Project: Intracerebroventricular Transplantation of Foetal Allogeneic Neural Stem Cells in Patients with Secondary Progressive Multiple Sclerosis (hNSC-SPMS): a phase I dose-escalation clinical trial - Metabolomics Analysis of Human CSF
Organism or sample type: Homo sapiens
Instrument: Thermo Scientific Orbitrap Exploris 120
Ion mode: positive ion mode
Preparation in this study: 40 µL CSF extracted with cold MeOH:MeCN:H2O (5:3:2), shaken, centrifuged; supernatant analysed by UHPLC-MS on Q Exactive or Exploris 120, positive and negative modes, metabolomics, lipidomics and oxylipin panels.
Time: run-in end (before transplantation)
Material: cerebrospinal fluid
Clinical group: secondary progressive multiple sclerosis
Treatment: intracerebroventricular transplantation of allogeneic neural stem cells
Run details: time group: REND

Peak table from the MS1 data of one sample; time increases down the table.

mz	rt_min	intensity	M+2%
151.123	2.00	4.2e5	-
389.251	2.00	2.6e5	-
369.264	2.00	1.5e5	-
288.253	2.00	1.5e5	-
272.258	2.00	9.4e4	-
594.158	2.00	9.2e4	-
105.954	2.00	7.9e4	-
99.014	2.00	2.3e5	-
110.519	2.00	1.2e5	-
230.106	2.00	1.1e5	-
307.152	2.00	9.5e4	-
250.619	2.00	9.2e4	-
132.531	2.00	7.8e4	-
383.204	2.00	7.0e4	-
87.081	2.00	5.4e4	-
704.212	2.00	5.3e4	-
361.080	2.01	5.9e5	-
422.311	2.01	2.7e5	-
288.290	2.01	1.5e5	-
181.122	2.01	1.1e5	-
544.346	2.01	4.7e4	-
285.094	2.01	6.6e5	-
171.149	2.01	6.1e5	-
130.533	2.01	2.1e5	-
167.070	2.01	8.5e4	-
297.167	2.01	8.0e4	-
365.193	2.01	7.6e4	-
112.520	2.01	6.9e4	-
537.150	2.01	6.8e4	-
287.183	2.01	6.3e4	-
480.157	2.01	5.3e4	-
221.115	2.02	4.1e5	-
277.141	2.02	1.1e5	-
137.107	2.02	9.2e4	-
261.110	2.02	7.5e4	-
275.125	2.02	6.2e4	-
278.173	2.02	6.0e4	-
293.196	2.02	5.0e5	-
145.076	2.02	4.4e5	-
520.139	2.02	2.0e5	-
130.522	2.02	1.5e5	-
389.112	2.02	1.3e5	-
521.136	2.02	1.1e5	-
246.146	2.02	1.1e5	-
241.144	2.02	1.0e5	-
168.138	2.02	8.8e4	-
286.274	2.02	7.6e4	-
319.152	2.02	5.4e4	-
263.125	2.02	2.8e5	-
161.081	2.02	2.8e5	-
595.223	2.02	9.4e4	-
523.115	2.02	8.2e4	-
311.147	2.02	5.9e4	-
185.154	2.02	4.7e4	-
199.130	2.03	3.3e5	-
230.248	2.03	2.6e5	-
355.132	2.03	1.6e5	-
279.156	2.03	9.7e4	-
181.086	2.03	7.9e4	-
453.188	2.03	4.8e4	-
258.170	2.03	1.0e5	-
271.151	2.03	6.1e4	-
252.193	2.04	5.6e5	-
415.052	2.04	4.7e5	15
279.039	2.04	4.6e5	-
797.162	2.04	4.3e5	-
799.160	2.04	2.4e5	24
227.201	2.04	2.3e5	-
544.100	2.04	1.4e5	-
814.689	2.04	1.4e5	-
101.060	2.04	1.2e5	-
267.193	2.04	1.2e5	-
804.265	2.04	9.9e4	54
321.167	2.04	9.8e4	-
231.093	2.04	9.7e4	-
359.029	2.04	5.8e4	-
433.298	2.04	5.4e4	-
339.142	2.04	4.8e4	-
186.131	2.04	2.9e5	-
357.049	2.04	2.5e5	-
237.146	2.04	1.1e5	-
166.086	2.04	7.0e4	-
358.048	2.04	6.7e4	-
631.193	2.04	5.9e4	-
359.046	2.04	4.7e4	-
538.145	2.05	6.2e5	25
286.958	2.05	4.2e5	-
343.295	2.05	1.5e5	-
258.206	2.05	1.5e5	-
215.164	2.05	1.5e5	-
233.115	2.05	1.5e5	-
359.316	2.05	1.4e5	-
265.141	2.05	1.3e5	-
311.183	2.05	1.3e5	-
397.333	2.05	1.1e5	-
338.267	2.05	1.0e5	-
243.159	2.05	9.5e4	-
343.286	2.05	9.4e4	-
397.325	2.05	8.3e4	-
442.337	2.05	7.4e4	-
280.188	2.05	6.8e4	-
296.258	2.05	6.8e4	-
209.154	2.05	5.4e5	-
284.961	2.05	4.4e5	-
313.162	2.05	4.1e5	-
197.154	2.05	1.9e5	-
447.293	2.05	1.6e5	-
179.143	2.05	1.5e5	-
251.161	2.05	1.2e5	-
161.132	2.05	1.0e5	-
240.196	2.05	7.9e4	-
393.330	2.05	7.6e4	-
786.657	2.05	7.1e4	-
336.251	2.05	6.7e4	-
141.127	2.05	5.2e4	-
521.118	2.06	3.2e5	-
99.014	2.06	2.1e5	-
255.156	2.06	1.3e5	-
703.575	2.06	9.6e4	-
433.170	2.06	7.3e4	-
579.174	2.06	7.2e4	-
434.306	2.06	7.0e4	-
426.194	2.06	6.6e4	-
311.220	2.06	5.8e4	-
248.162	2.06	7.1e5	-
375.212	2.06	5.3e5	-
519.139	2.06	4.8e5	-
742.196	2.06	3.8e5	35
226.180	2.06	3.7e5	-
302.305	2.06	3.5e5	-
543.100	2.06	3.1e5	-
213.600	2.06	2.9e5	-
443.199	2.06	1.5e5	-
511.187	2.06	1.3e5	-
125.096	2.06	1.2e5	-
287.222	2.06	9.1e4	-
209.117	2.06	8.1e4	-
234.114	2.06	7.9e4	-
647.162	2.06	6.5e4	-
758.570	2.06	6.1e4	-
225.185	2.06	5.8e4	-
351.214	2.06	5.7e4	-
177.127	2.06	4.7e4	-
269.139	2.06	4.7e4	-
313.237	2.07	8.1e5	-
387.274	2.07	3.6e5	-
157.050	2.07	2.5e5	-
113.071	2.07	2.2e5	-
407.346	2.07	1.8e5	-
318.300	2.07	1.3e5	-
185.117	2.07	1.1e5	-
411.189	2.07	1.0e5	-
385.167	2.07	9.2e4	-
545.097	2.07	8.4e4	-
230.175	2.07	8.2e4	-
205.017	2.07	7.8e4	-
228.269	2.07	7.7e4	-
349.199	2.07	6.7e4	-
429.089	2.07	6.6e4	-
143.107	2.07	5.0e4	-
235.130	2.07	7.5e5	-
206.513	2.07	4.8e5	-
361.036	2.07	4.6e5	-
340.053	2.07	2.2e5	-
258.279	2.07	2.2e5	-
195.138	2.07	1.8e5	-
407.042	2.07	1.8e5	-
155.016	2.07	1.7e5	-
341.051	2.07	1.5e5	-
124.087	2.07	1.4e5	-
322.078	2.07	1.3e5	-
218.021	2.07	1.3e5	-
256.300	2.07	1.3e5	-
370.992	2.07	9.3e4	-
362.035	2.07	8.9e4	-
327.141	2.07	8.3e4	-
316.285	2.07	7.4e4	-
300.061	2.07	6.8e4	-
363.033	2.07	6.3e4	-
203.086	2.07	6.3e4	-
350.230	2.07	6.2e4	-
412.018	2.07	6.0e4	-
451.230	2.07	4.6e4	-
291.088	2.07	4.7e5	-
225.044	2.07	4.5e5	-
189.040	2.07	3.7e5	-
201.077	2.07	3.5e5	-
177.532	2.07	2.3e5	-
203.081	2.07	1.7e5	-
202.070	2.07	1.6e5	-
260.162	2.07	1.1e5	-
281.051	2.07	8.4e4	-
335.183	2.07	5.0e4	-
741.196	2.08	5.2e5	-
373.220	2.08	5.1e5	-
413.266	2.08	3.8e5	-
798.163	2.08	2.7e5	-
161.081	2.08	1.8e5	-
293.172	2.08	1.4e5	-
199.169	2.08	1.2e5	-
